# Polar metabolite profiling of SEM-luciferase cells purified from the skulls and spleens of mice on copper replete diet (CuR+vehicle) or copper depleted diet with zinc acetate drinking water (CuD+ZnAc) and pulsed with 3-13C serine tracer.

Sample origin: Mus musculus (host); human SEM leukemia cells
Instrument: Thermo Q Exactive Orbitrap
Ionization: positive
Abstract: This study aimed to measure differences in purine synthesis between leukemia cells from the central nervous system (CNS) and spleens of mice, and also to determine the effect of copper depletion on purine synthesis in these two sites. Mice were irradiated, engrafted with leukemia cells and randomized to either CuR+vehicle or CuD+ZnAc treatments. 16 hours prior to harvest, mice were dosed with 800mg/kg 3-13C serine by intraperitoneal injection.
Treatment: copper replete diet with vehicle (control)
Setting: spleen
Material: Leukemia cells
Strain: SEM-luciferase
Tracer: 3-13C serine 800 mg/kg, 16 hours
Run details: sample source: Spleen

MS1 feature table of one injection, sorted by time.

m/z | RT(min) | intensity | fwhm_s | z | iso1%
452.903 | 5.49 | 7.2e4 | 12 | - | -
144.101 | 5.49 | 6.9e4 | 26 | - | -
232.077 | 5.49 | 6.6e4 | 26 | - | -
162.075 | 5.49 | 5.6e4 | 10 | - | -
522.218 | 5.51 | 7.1e4 | 8 | - | -
548.194 | 5.51 | 7.0e4 | 31 | - | -
148.096 | 5.53 | 3.7e5 | 23 | - | -
166.070 | 5.53 | 1.4e5 | 31 | - | -
466.878 | 5.53 | 1.2e5 | 34 | - | -
146.044 | 5.53 | 9.9e4 | 29 | - | -
125.107 | 5.53 | 6.5e4 | 9 | - | -
410.051 | 5.55 | 5.1e5 | 14 | - | -
428.059 | 5.55 | 3.9e5 | 15 | - | -
104.070 | 5.55 | 3.1e5 | 36 | - | -
349.071 | 5.55 | 3.0e5 | 10 | - | -
388.029 | 5.55 | 3.0e5 | 12 | - | -
383.074 | 5.55 | 2.7e5 | 8 | - | -
366.048 | 5.55 | 1.4e5 | 16 | - | -
211.178 | 5.55 | 1.4e5 | 55 | - | -
348.039 | 5.55 | 1.3e5 | 15 | - | -
365.064 | 5.55 | 1.3e5 | 9 | - | -
409.055 | 5.55 | 1.2e5 | 13 | - | -
172.115 | 5.55 | 7.5e4 | 22 | - | -
248.143 | 5.55 | 7.3e4 | 21 | - | -
329.047 | 5.55 | 7.1e4 | 9 | - | -
235.908 | 5.55 | 6.4e4 | 9 | - | -
152.056 | 5.55 | 6.1e4 | 10 | - | -
116.143 | 5.57 | 1.0e5 | 75 | - | -
156.065 | 5.57 | 6.7e4 | 9 | - | -
459.390 | 5.57 | 6.6e4 | 9 | - | -
347.056 | 5.59 | 3.2e5 | 20 | - | -
332.047 | 5.59 | 2.1e5 | 16 | - | -
128.034 | 5.59 | 7.7e4 | 36 | - | -
280.181 | 5.59 | 6.9e4 | 15 | - | -
140.034 | 5.59 | 6.9e4 | 16 | - | -
114.066 | 5.59 | 6.3e4 | 29 | - | -
191.065 | 5.59 | 6.0e4 | 15 | - | -
153.065 | 5.59 | 5.8e4 | 15 | - | -
180.065 | 5.59 | 5.4e4 | 8 | - | -
182.189 | 5.61 | 4.2e5 | 52 | - | -
387.070 | 5.61 | 6.6e4 | 19 | - | -
484.224 | 5.61 | 5.2e4 | 7 | - | -
311.025 | 5.65 | 5.8e4 | 15 | - | -
243.052 | 5.65 | 5.8e4 | 12 | - | -
233.910 | 5.65 | 5.7e4 | 6 | - | -
136.111 | 5.67 | 8.2e4 | 27 | - | -
164.106 | 5.67 | 7.2e4 | 10 | - | -
262.084 | 5.67 | 6.4e4 | 10 | - | -
297.231 | 5.67 | 4.9e4 | 8 | - | -
185.164 | 5.69 | 2.2e5 | 21 | - | -
354.027 | 5.69 | 1.6e5 | 10 | - | -
357.198 | 5.69 | 1.1e5 | 55 | - | -
165.086 | 5.69 | 1.0e5 | 10 | - | -
173.132 | 5.69 | 5.1e4 | 16 | - | -
163.075 | 5.73 | 6.9e4 | 24 | - | -
217.101 | 5.73 | 6.1e4 | 8 | - | -
208.095 | 5.73 | 5.9e4 | 8 | - | -
134.117 | 5.75 | 1.8e5 | 22 | - | -
839.886 | 5.75 | 1.3e5 | 23 | - | -
119.016 | 5.75 | 8.9e4 | 34 | - | -
160.133 | 5.76 | 3.8e5 | 33 | - | -
123.096 | 5.76 | 1.5e5 | 23 | - | -
746.572 | 5.76 | 7.5e4 | 24 | - | -
186.112 | 5.76 | 6.9e4 | 7 | - | -
452.220 | 5.76 | 6.1e4 | 17 | - | -
72.081 | 5.78 | 5.5e5 | 54 | - | -
852.860 | 5.78 | 3.2e5 | 23 | 1 | 39
146.153 | 5.78 | 7.6e4 | 13 | - | -
678.445 | 5.78 | 7.3e4 | 15 | - | -
126.127 | 5.78 | 7.3e4 | 20 | - | -
118.082 | 5.78 | 6.9e4 | 10 | - | -
393.271 | 5.78 | 6.5e4 | 16 | - | -
810.526 | 5.78 | 5.7e4 | 17 | - | -
507.227 | 5.78 | 5.5e4 | 14 | - | -
462.336 | 5.80 | 1.0e5 | 36 | - | -
630.015 | 5.80 | 8.1e4 | 17 | - | -
156.028 | 5.80 | 6.5e4 | 12 | - | -
395.334 | 5.80 | 6.4e4 | 20 | - | -
301.273 | 5.80 | 6.2e4 | 20 | - | -
448.338 | 5.80 | 6.1e4 | 12 | - | -
128.106 | 5.80 | 5.5e4 | 10 | - | -
525.247 | 5.80 | 5.3e4 | 14 | - | -
388.297 | 5.80 | 5.2e4 | 13 | - | -
397.284 | 5.80 | 5.0e4 | 10 | - | -
439.199 | 5.82 | 7.6e4 | 17 | - | -
859.871 | 5.82 | 7.5e4 | 9 | - | -
214.088 | 5.82 | 5.6e4 | 15 | - | -
615.453 | 5.82 | 5.3e4 | 7 | - | -
386.143 | 5.86 | 1.5e5 | 50 | - | -
313.248 | 5.86 | 1.0e5 | 16 | - | -
133.079 | 5.86 | 9.9e4 | 78 | - | -
173.164 | 5.86 | 8.3e4 | 12 | - | -
415.251 | 5.88 | 1.3e5 | 20 | - | -
456.891 | 5.88 | 1.2e5 | 35 | - | -
520.299 | 5.88 | 5.5e4 | 12 | - | -
79.029 | 5.88 | 5.5e4 | 9 | - | -
477.339 | 5.88 | 5.4e4 | 19 | - | -
154.044 | 5.88 | 5.2e4 | 7 | - | -
273.025 | 5.88 | 4.9e4 | 9 | - | -
429.264 | 5.90 | 4.4e5 | 19 | 1 | 26
128.143 | 5.90 | 3.1e5 | 17 | - | -
162.008 | 5.90 | 2.4e5 | 64 | - | -
858.869 | 5.90 | 1.8e5 | 16 | - | -
242.218 | 5.90 | 1.7e5 | 20 | - | -
118.090 | 5.90 | 1.0e5 | 30 | - | -
436.197 | 5.90 | 8.7e4 | 19 | - | -
430.376 | 5.90 | 8.2e4 | 26 | - | -
753.487 | 5.90 | 7.8e4 | 23 | - | -
384.339 | 5.90 | 7.5e4 | 10 | - | -
357.222 | 5.90 | 7.1e4 | 30 | - | -
167.048 | 5.90 | 5.9e4 | 7 | - | -
443.279 | 5.92 | 5.0e5 | 16 | - | -
165.050 | 5.92 | 4.0e5 | 21 | - | -
804.912 | 5.92 | 3.3e5 | 8 | 1 | 37
408.949 | 5.92 | 3.2e5 | 7 | - | -
241.150 | 5.92 | 3.2e5 | 30 | - | -
518.223 | 5.92 | 3.1e5 | 119 | - | -
457.295 | 5.92 | 2.4e5 | 15 | - | -
513.052 | 5.92 | 1.8e5 | 19 | - | -
288.218 | 5.92 | 1.3e5 | 31 | - | -
179.034 | 5.92 | 1.2e5 | 8 | - | -
150.091 | 5.92 | 1.1e5 | 10 | - | -
368.145 | 5.92 | 9.6e4 | 13 | - | -
102.131 | 5.92 | 8.6e4 | 7 | - | -
206.075 | 5.92 | 8.5e4 | 17 | - | -
272.225 | 5.92 | 8.1e4 | 22 | - | -
503.201 | 5.92 | 8.1e4 | 17 | - | -
244.082 | 5.92 | 7.8e4 | 43 | - | -
183.061 | 5.92 | 7.8e4 | 17 | - | -
393.271 | 5.92 | 7.2e4 | 6 | - | -
764.542 | 5.92 | 7.1e4 | 7 | - | -
632.936 | 5.92 | 7.1e4 | 12 | - | -
356.311 | 5.92 | 6.7e4 | 8 | - | -
303.235 | 5.92 | 6.5e4 | 8 | - | -
455.007 | 5.92 | 6.4e4 | 9 | - | -
174.997 | 5.92 | 6.0e4 | 7 | - | -
371.271 | 5.92 | 5.9e4 | 20 | - | -
840.538 | 5.92 | 5.9e4 | 22 | - | -
240.176 | 5.92 | 5.2e4 | 7 | - | -
500.341 | 5.94 | 1.1e5 | 20 | - | -
199.000 | 5.94 | 8.7e4 | 13 | - | -
354.211 | 5.94 | 8.4e4 | 27 | - | -
101.107 | 5.94 | 7.5e4 | 17 | - | -
270.141 | 5.94 | 7.3e4 | 10 | - | -
427.347 | 5.94 | 6.8e4 | 9 | - | -
766.500 | 5.94 | 6.2e4 | 14 | - | -
435.354 | 5.94 | 5.1e4 | 13 | - | -
188.211 | 5.96 | 6.7e4 | 7 | - | -
784.928 | 5.98 | 1.6e5 | 9 | - | -
244.073 | 5.98 | 8.5e4 | 19 | - | -
226.119 | 6.00 | 5.0e5 | 15 | - | -
806.910 | 6.00 | 4.3e5 | 12 | 1 | 39
388.968 | 6.00 | 3.1e5 | 10 | - | -
118.122 | 6.00 | 3.1e5 | 25 | - | -
776.935 | 6.00 | 2.3e5 | 8 | - | -
116.065 | 6.00 | 1.4e5 | 10 | - | -
424.329 | 6.00 | 8.9e4 | 24 | - | -
204.042 | 6.00 | 8.5e4 | 6 | - | -
167.081 | 6.00 | 6.5e4 | 14 | - | -
459.390 | 6.00 | 6.3e4 | 19 | - | -
260.178 | 6.02 | 9.0e4 | 8 | - | -
118.090 | 6.02 | 7.5e4 | 9 | - | -
404.939 | 6.02 | 6.7e4 | 5 | - | -
176.127 | 6.04 | 2.7e5 | 12 | - | -
347.042 | 6.04 | 1.4e5 | 14 | - | -
146.165 | 6.04 | 9.7e4 | 22 | - | -
343.131 | 6.06 | 8.1e4 | 27 | - | -
201.159 | 6.06 | 7.6e4 | 5 | - | -
327.018 | 6.07 | 2.7e5 | 20 | - | -
311.026 | 6.07 | 2.2e5 | 13 | - | -
347.081 | 6.07 | 1.7e5 | 27 | - | -
233.061 | 6.07 | 1.4e5 | 18 | - | -
122.079 | 6.07 | 1.3e5 | 16 | - | -
429.039 | 6.07 | 1.2e5 | 8 | - | -
369.060 | 6.07 | 7.7e4 | 6 | - | -
786.133 | 6.09 | 2.0e5 | 12 | - | -
194.047 | 6.09 | 2.0e5 | 12 | - | -
173.200 | 6.09 | 1.8e5 | 105 | - | -
329.034 | 6.09 | 1.7e5 | 12 | - | -
343.243 | 6.09 | 1.6e5 | 67 | - | -
157.060 | 6.09 | 1.4e5 | 8 | - | -
431.054 | 6.09 | 1.2e5 | 10 | - | -
342.990 | 6.09 | 1.2e5 | 18 | - | -
258.101 | 6.09 | 8.8e4 | 8 | - | -
289.046 | 6.11 | 5.4e5 | 18 | - | -
480.086 | 6.11 | 3.8e5 | 10 | - | -
428.059 | 6.11 | 3.7e5 | 8 | - | -
410.947 | 6.11 | 3.5e5 | 15 | - | -
257.071 | 6.11 | 2.5e5 | 12 | - | -
559.965 | 6.11 | 2.4e5 | 10 | - | -
345.064 | 6.11 | 2.1e5 | 14 | - | -
182.047 | 6.11 | 1.5e5 | 13 | - | -
122.088 | 6.11 | 1.3e5 | 13 | - | -
401.049 | 6.11 | 1.3e5 | 9 | - | -
159.076 | 6.11 | 1.2e5 | 17 | - | -
168.011 | 6.11 | 1.1e5 | 13 | - | -
359.237 | 6.11 | 1.1e5 | 12 | - | -
190.107 | 6.13 | 3.1e5 | 13 | - | -
485.041 | 6.13 | 2.7e5 | 14 | - | -
462.066 | 6.13 | 2.0e5 | 15 | - | -
